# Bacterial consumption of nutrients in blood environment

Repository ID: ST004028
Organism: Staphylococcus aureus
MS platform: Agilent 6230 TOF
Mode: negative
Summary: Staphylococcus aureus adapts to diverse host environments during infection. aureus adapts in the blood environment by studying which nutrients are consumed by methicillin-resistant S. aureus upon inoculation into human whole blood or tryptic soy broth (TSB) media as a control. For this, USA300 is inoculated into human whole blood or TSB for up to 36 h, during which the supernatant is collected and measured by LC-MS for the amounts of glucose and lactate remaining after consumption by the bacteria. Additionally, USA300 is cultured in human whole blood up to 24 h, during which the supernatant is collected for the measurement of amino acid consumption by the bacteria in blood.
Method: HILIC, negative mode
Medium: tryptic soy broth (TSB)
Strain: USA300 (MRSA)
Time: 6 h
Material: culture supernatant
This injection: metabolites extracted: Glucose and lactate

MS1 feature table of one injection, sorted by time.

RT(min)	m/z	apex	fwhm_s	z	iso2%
5.91	281.035	2.1e4	14	1	-
5.91	417.010	7.6e3	16	-	-
5.91	484.999	6.0e3	15	-	-
5.91	688.960	5.9e3	14	-	-
5.91	824.935	5.7e3	15	-	-
5.93	145.060	3.9e4	12	1	-
5.93	213.048	3.6e4	14	1	-
5.93	552.986	6.4e3	13	-	-
5.95	349.025	1.2e4	12	-	-
5.98	287.086	9.3e3	16	-	-
5.98	270.144	7.7e3	16	-	-
5.98	355.074	6.2e3	13	-	-
6.00	219.097	2.7e4	14	-	-
6.00	746.393	7.3e3	24	-	-
6.00	296.137	7.1e3	9	-	-
6.00	984.350	6.4e3	28	-	-
6.00	580.259	5.6e3	23	-	-
6.01	325.062	9.6e3	14	-	-
6.01	882.369	6.9e3	26	1	-
6.01	848.375	6.8e3	27	-	-
6.01	916.363	6.3e3	24	-	-
6.01	950.356	6.2e3	25	-	-
6.01	1021.672	6.0e3	9	-	-
6.03	189.087	4.0e4	14	1	-
6.03	257.074	1.8e4	14	-	-
6.03	1175.833	6.4e3	26	-	-
6.05	551.318	9.1e3	31	1	-
6.05	427.977	6.8e3	23	-	-
6.05	1039.863	6.5e3	24	-	-
6.06	220.076	8.3e3	13	-	-
6.06	504.175	6.4e3	23	-	-
6.08	1138.439	1.1e4	14	1	28
6.08	359.989	1.0e4	23	-	-
6.08	903.888	9.4e3	24	-	-
6.08	495.964	6.2e3	23	-	-
6.08	571.161	6.1e3	24	-	-
6.10	88.040	3.2e4	22	-	-
6.10	335.045	7.8e3	18	-	-
6.10	971.876	7.5e3	25	-	-
6.10	186.037	7.3e3	17	-	-
6.10	780.388	7.3e3	22	-	-
6.10	712.399	6.4e3	23	-	-
6.10	678.406	6.2e3	21	-	-
6.10	403.032	5.9e3	19	-	-
6.10	549.168	5.8e3	14	-	-
6.11	295.140	3.5e4	26	1	-
6.11	435.187	1.6e4	29	1	-
6.11	267.062	8.3e3	4	-	-
6.11	563.951	7.1e3	26	-	-
6.11	1116.460	5.7e3	15	1	-
6.13	503.171	1.9e4	21	-	-
6.13	292.001	1.7e4	22	-	-
6.13	699.926	1.2e4	23	-	-
6.13	118.050	6.4e3	24	-	-
6.15	199.069	3.4e4	16	-	-
6.15	835.901	1.2e4	24	1	-
6.15	767.913	1.1e4	23	1	-
6.15	609.556	6.1e3	35	-	-
6.15	1107.850	6.0e3	25	-	-
6.15	376.903	5.6e3	59	-	-
6.16	313.099	8.3e3	21	-	-
6.16	814.383	7.0e3	26	-	-
6.18	134.045	1.6e4	29	-	-
6.18	345.120	9.9e3	25	-	-
6.18	265.129	9.0e3	33	-	-
6.18	699.476	8.2e3	118	-	-
6.18	225.012	8.1e3	16	-	-
6.20	374.905	1.6e4	79	-	-
6.20	1021.648	6.4e3	7	-	-
6.21	328.111	2.8e4	26	-	-
6.21	646.855	2.1e4	70	-	-
6.21	396.099	1.9e4	27	1	-
6.21	505.331	1.6e4	201	-	-
6.21	180.052	9.1e3	36	-	-
6.21	225.058	8.5e3	32	-	-
6.21	521.325	8.4e3	39	-	-
6.21	648.854	8.2e3	68	-	-
6.21	631.939	7.9e3	25	-	-
6.21	240.088	6.5e3	67	-	-
6.21	583.883	5.8e3	77	-	-
6.23	581.525	2.2e4	30	1	-
6.23	220.072	1.2e4	21	-	-
6.23	651.871	8.8e3	76	1	-
6.23	352.160	8.1e3	23	-	-
6.25	102.956	3.4e4	78	-	-
6.25	578.868	2.3e4	71	1	34
6.25	187.964	2.0e4	26	-	-
6.25	617.877	7.4e3	79	-	-
6.25	242.101	6.9e3	51	-	-
6.25	240.928	6.8e3	57	-	-
6.25	362.203	6.5e3	18	-	-
6.25	301.109	6.4e3	22	-	-
6.26	129.975	2.1e4	69	-	-
6.26	65.999	1.5e4	37	-	-
6.26	104.953	1.3e4	75	-	-
6.26	140.985	1.2e4	26	-	-
6.26	512.878	8.4e3	50	-	-
6.26	464.087	8.0e3	27	-	-
6.26	506.334	6.4e3	98	-	-
6.26	745.481	5.8e3	28	-	-
6.26	329.117	5.8e3	21	-	-
6.26	979.336	5.7e3	21	1	-
6.28	714.843	2.0e4	71	1	36
6.28	170.943	1.6e4	79	-	-
6.28	177.066	1.3e4	77	1	-
6.28	380.094	8.9e3	12	-	-
6.28	403.162	8.7e3	76	1	-
6.28	251.101	8.3e3	24	-	-
6.28	444.891	7.3e3	69	-	-
6.30	136.982	1.7e4	74	-	-
6.30	782.831	1.5e4	75	-	-
6.30	312.107	1.0e4	17	-	-
6.30	918.806	7.6e3	76	1	-
6.30	142.978	5.8e3	34	-	-
6.31	61.988	2.4e4	71	-	-
6.31	442.893	1.9e4	75	-	-
6.31	510.880	1.8e4	72	-	-
6.31	459.325	1.4e4	201	1	-
6.31	685.865	8.1e3	56	-	-
6.31	172.942	6.6e3	65	-	-
6.31	196.025	5.8e3	69	-	-
6.33	850.819	1.0e4	81	-	-
6.33	84.009	1.0e4	92	-	-
6.33	197.962	8.6e3	66	-	-
6.35	248.039	1.4e4	66	-	-
6.35	1038.003	6.3e3	15	-	-
6.36	86.986	1.3e4	76	-	-
6.36	57.976	1.2e4	89	-	-
6.36	137.968	7.8e3	69	-	-
6.38	115.920	2.1e4	61	-	-
6.40	640.183	1.0e4	15	1	-
6.40	172.022	8.1e3	16	-	-
6.40	625.335	7.8e3	18	-	-
6.40	226.070	6.5e3	42	-	-
6.41	572.194	1.6e4	16	1	-
6.41	650.515	1.2e4	65	-	-
6.41	258.143	9.9e3	11	-	-
6.41	550.214	8.1e3	15	1	-
6.43	104.034	6.4e3	10	-	-
6.45	142.927	1.4e4	54	-	-
6.45	281.035	6.6e3	9	-	-
6.46	132.866	4.9e4	51	-	-
6.46	216.933	2.7e4	57	-	-
6.46	136.862	2.0e4	53	-	-
6.46	213.046	9.9e3	9	-	-
6.48	133.922	1.4e4	60	-	-
6.50	130.928	7.1e3	54	-	-
6.50	230.112	6.2e3	16	-	-
6.51	218.935	2.2e4	54	-	-
6.51	116.926	1.0e4	79	-	-
6.53	301.148	1.2e4	14	-	-
6.55	369.137	6.9e3	12	-	-
6.55	154.036	6.8e3	76	-	-
6.56	1065.924	1.5e4	78	1	-
6.56	146.923	9.7e3	55	-	-
6.58	677.544	8.3e3	70	-	-
6.65	740.491	9.2e3	16	1	-
6.71	915.594	2.1e4	16	1	26
6.71	142.011	8.6e3	15	-	-
6.71	209.999	6.5e3	17	-	-
6.73	254.025	6.5e3	15	-	-
6.73	730.818	6.1e3	31	-	-
6.76	205.081	3.1e4	24	-	-
6.76	186.037	1.3e4	14	-	-
6.76	118.050	1.1e4	15	-	-
6.76	273.069	8.4e3	25	-	-
6.76	876.823	6.6e3	33	-	-
6.76	617.151	6.3e3	15	-	-
6.76	503.166	6.2e3	17	-	-
6.78	549.166	9.1e3	15	-	-
6.80	594.843	6.7e3	31	-	-
6.81	808.834	9.6e3	32	-	-
6.83	604.870	2.0e4	30	1	-
6.83	672.858	1.7e4	31	1	-
6.83	127.014	5.7e3	53	-	-
6.83	226.069	5.6e3	17	-	-
6.85	536.883	2.3e4	32	1	-
6.85	662.830	7.3e3	32	-	-
6.86	359.157	6.6e3	22	-	-
6.88	740.846	1.3e4	31	-	-
6.88	526.855	5.8e3	31	-	-
6.88	458.868	5.7e3	31	-	-
6.90	251.098	6.4e3	39	-	-
6.90	157.011	6.1e3	39	-	-
6.90	111.856	5.8e3	17	-	-
6.91	468.895	2.0e4	30	1	-
6.91	154.975	9.2e3	97	-	-
6.91	563.182	8.2e3	16	1	-
6.93	176.075	9.6e3	17	-	-
6.93	441.053	7.7e3	36	-	-
6.95	301.149	2.3e4	16	-	-
6.96	237.984	3.4e4	51	-	-
6.96	311.046	2.1e4	16	-	-
6.98	243.059	4.2e4	16	1	-
6.98	756.820	8.3e3	25	-	-
6.98	573.318	8.1e3	63	-	-
7.00	400.908	2.5e4	29	-	-
7.00	373.065	2.0e4	27	-	-
7.01	379.122	2.7e4	18	1	-
7.01	649.512	2.7e4	67	-	-
7.01	364.131	9.7e3	24	1	-
7.03	305.077	4.1e4	30	-	-
7.03	381.085	3.9e4	10	1	8
7.03	345.175	1.7e4	14	1	-
7.03	267.092	7.8e3	14	-	-
7.03	226.074	7.1e3	28	-	-
7.03	617.275	7.1e3	20	1	-
7.03	756.314	7.0e3	13	1	-
7.03	824.808	6.9e3	24	-	-
7.03	280.096	6.5e3	23	-	-
7.03	304.034	5.7e3	19	-	-
7.05	313.097	2.1e4	9	1	-
7.05	688.327	1.3e4	13	2	-
7.05	165.075	6.8e3	16	-	-
7.06	666.346	1.4e4	16	1	-
7.06	413.162	7.1e3	11	-	-
7.06	652.368	7.0e3	15	1	-
7.08	279.070	3.4e4	13	-	-
7.08	211.082	2.5e4	13	1	-
7.08	405.139	1.9e4	8	1	-
7.08	620.844	1.3e4	21	-	-
7.10	332.920	2.7e4	24	1	-
7.10	337.150	2.6e4	9	1	-
7.10	552.857	1.3e4	20	-	-
7.10	718.373	8.3e3	7	1	-
7.10	449.236	6.6e3	8	-	-
7.10	306.081	6.0e3	29	-	-
7.10	182.985	5.7e3	25	-	-
7.11	352.161	3.8e4	7	1	-
7.11	420.149	3.1e4	8	1	-
7.11	511.255	2.5e4	6	1	11
7.11	650.387	2.0e4	7	1	-
7.11	306.155	1.7e4	7	-	-
7.11	484.869	1.3e4	18	-	-
7.11	349.169	1.1e4	11	-	-
7.11	442.227	9.9e3	10	-	-
7.11	636.818	9.0e3	15	-	-
7.11	704.806	7.4e3	18	-	-
7.11	457.026	5.7e3	13	-	-
7.13	388.214	3.1e4	5	-	-
7.13	416.882	1.6e4	12	-	-
7.13	349.111	1.4e4	7	-	-
7.13	500.844	1.2e4	9	-	-
7.13	568.831	1.1e4	6	-	-
7.13	652.792	9.9e3	5	-	-
7.13	720.779	8.7e3	7	-	-
7.13	426.234	7.2e3	6	-	-
7.13	788.770	6.8e3	5	-	-
7.13	457.029	6.4e3	17	-	-
7.13	804.741	6.3e3	4	-	-
7.13	250.088	6.0e3	13	-	-
7.15	348.895	2.2e4	12	-	-
7.15	281.124	1.0e4	8	-	-
7.15	584.804	9.7e3	13	-	-
7.15	736.751	7.4e3	6	-	-
7.15	820.716	6.6e3	13	-	-
7.15	148.051	6.3e3	4	-	-
7.16	432.856	1.6e4	62	-	-
7.16	516.817	1.3e4	87	-	-
7.16	668.766	7.1e3	61	-	-
7.18	280.907	3.3e4	97	-	-
7.18	532.791	1.7e4	87	-	-
7.18	600.779	1.2e4	88	-	-
7.18	684.740	1.1e4	20	1	59
7.18	852.664	8.2e3	16	-	-
7.18	366.867	8.2e3	89	-	-
7.18	450.829	7.6e3	93	-	-
7.18	836.690	7.5e3	10	-	-
7.18	752.727	6.6e3	13	-	-
7.18	282.907	6.4e3	29	-	-
7.18	705.303	5.8e3	41	-	-
7.20	321.051	4.0e4	71	1	17
7.20	405.013	1.1e4	85	-	-
7.23	266.003	9.1e3	13	-	-
7.23	251.098	5.7e3	19	-	-
7.25	198.017	8.5e3	15	-	-
7.26	182.043	1.5e4	14	-	-
7.26	114.054	1.4e4	13	-	-
7.26	250.028	7.9e3	17	-	-
7.26	1021.617	6.7e3	7	-	-
7.28	382.928	1.1e4	17	-	-
7.28	602.863	5.9e3	20	-	-
7.28	786.746	5.6e3	15	-	-
7.30	298.967	1.6e4	16	-	-
7.30	466.889	7.6e3	16	-	-
7.31	450.915	1.1e4	16	-	-
7.31	702.797	6.6e3	18	-	-
7.31	550.851	6.2e3	15	-	-
7.33	199.032	4.5e4	16	1	-
7.33	215.006	4.2e4	17	1	11
7.33	282.993	1.5e4	16	-	-
7.33	366.955	1.1e4	16	-	-
7.33	218.940	8.3e3	7	-	-
7.33	201.086	7.9e3	42	-	-
7.33	618.837	7.0e3	18	-	-
7.33	267.018	6.7e3	17	-	-
7.33	686.823	6.2e3	16	-	-
7.33	301.055	5.9e3	12	-	-
7.35	534.877	9.0e3	17	-	-
7.36	182.049	9.2e3	8	-	-
7.50	963.103	1.3e4	12	1	35
7.50	1047.065	7.9e3	12	-	-
7.51	665.213	3.4e4	10	1	10
7.51	879.141	2.4e4	11	1	27
7.51	779.206	1.8e4	12	1	-
7.51	863.168	1.5e4	11	1	22
7.51	701.192	9.5e3	9	1	45
7.51	1115.052	5.8e3	11	1	42
7.51	1023.061	5.6e3	20	-	-
7.53	947.128	1.3e4	11	1	30
7.53	785.153	7.1e3	12	1	60
7.53	1037.997	6.4e3	24	-	-
7.55	1031.090	1.1e4	11	1	-
7.60	1159.093	6.1e3	67	1	-
7.65	345.176	2.1e4	19	1	-
7.65	145.060	1.5e4	13	-	-
7.65	213.044	6.1e3	11	-	-
7.68	768.701	8.8e3	55	-	-
7.70	196.071	1.5e4	15	-	-
7.70	473.001	7.6e3	93	-	-
7.70	240.087	5.9e3	59	-	-
7.70	182.989	5.6e3	8	-	-
7.71	488.975	7.2e3	90	-	-
7.71	232.092	6.3e3	33	-	-
7.75	652.373	1.2e4	34	1	-
7.75	224.079	5.8e3	11	-	-
7.76	301.001	7.7e3	57	-	-
7.76	1037.997	6.3e3	52	-	-
7.81	388.153	9.2e3	40	-	-
7.81	282.906	6.2e3	72	-	-
7.81	760.256	5.7e3	15	1	-
7.83	270.879	6.9e3	98	-	-
7.85	364.868	2.6e4	93	-	-
7.85	791.332	6.2e3	31	1	-
7.86	753.377	5.8e3	27	-	-
7.90	448.830	2.1e4	94	-	-
7.90	192.076	1.3e4	63	-	-
7.90	420.150	6.7e3	29	-	-
7.91	534.790	7.4e3	87	-	-
7.96	650.387	5.0e4	22	1	-
7.96	616.752	1.3e4	85	-	-
7.96	281.124	8.3e3	67	-	-
7.96	718.373	8.1e3	22	1	-
7.96	784.675	7.7e3	58	-	-
7.96	818.309	6.1e3	21	-	-
8.01	734.348	2.0e4	21	1	25
8.01	811.419	8.6e3	14	1	-
8.01	868.637	6.0e3	55	-	-
8.03	129.965	1.1e4	65	-	-
8.03	849.375	1.0e4	13	1	-
8.03	306.073	8.6e3	81	-	-
8.05	380.842	2.3e4	64	-	-
8.06	212.919	4.8e4	94	-	-
8.06	296.881	3.2e4	90	-	-
8.06	130.957	2.7e4	102	-	-
8.06	700.713	1.0e4	59	-	-
8.06	382.841	8.7e3	71	-	-
8.06	716.689	6.0e3	58	-	-
8.06	405.204	6.0e3	11	-	-
8.06	702.713	6.0e3	60	-	-
8.10	632.727	8.3e3	58	-	-
8.10	690.687	6.0e3	59	-	-
8.11	298.880	8.7e3	66	-	-
8.11	286.853	8.0e3	69	-	-
8.13	464.804	1.8e4	60	1	40
8.13	214.918	9.7e3	89	-	-
8.13	510.205	8.7e3	27	-	-
8.13	606.725	6.3e3	65	-	-
8.15	426.234	3.0e4	22	1	8
8.15	454.776	6.0e3	60	-	-
8.16	442.229	4.5e4	35	1	-
8.16	548.765	1.1e4	60	-	-
8.16	705.307	9.1e3	51	1	-
8.16	246.108	7.0e3	37	-	-
8.20	618.751	6.6e3	88	-	-
8.21	704.303	2.1e4	49	-	-
8.21	526.191	1.3e4	27	1	-
8.23	313.096	8.6e3	13	1	-
8.25	370.814	8.0e3	69	-	-
8.25	154.977	6.5e3	9	-	-
8.26	968.005	2.0e4	173	1	-
8.26	1098.561	7.4e3	49	-	-
8.28	216.097	1.6e4	37	-	-
8.28	522.763	6.6e3	72	-	-
8.30	438.801	6.2e3	82	-	-
8.33	251.099	7.0e3	43	-	-
8.35	187.107	1.3e4	15	-	-
8.35	202.891	8.4e3	77	-	-
8.35	240.088	6.8e3	77	-	-
8.38	696.392	6.8e3	38	1	-
8.40	218.932	4.6e4	65	-	-
8.40	1021.605	6.8e3	6	-	-
8.45	220.932	1.0e4	56	-	-
8.46	217.935	5.7e3	68	-	-
8.48	412.218	2.3e4	31	-	-
8.48	198.945	9.3e3	112	-	-
8.50	118.930	2.8e4	96	-	-
8.50	354.840	7.1e3	86	-	-
8.51	220.935	8.5e3	10	-	-
8.53	413.220	6.2e3	33	-	-
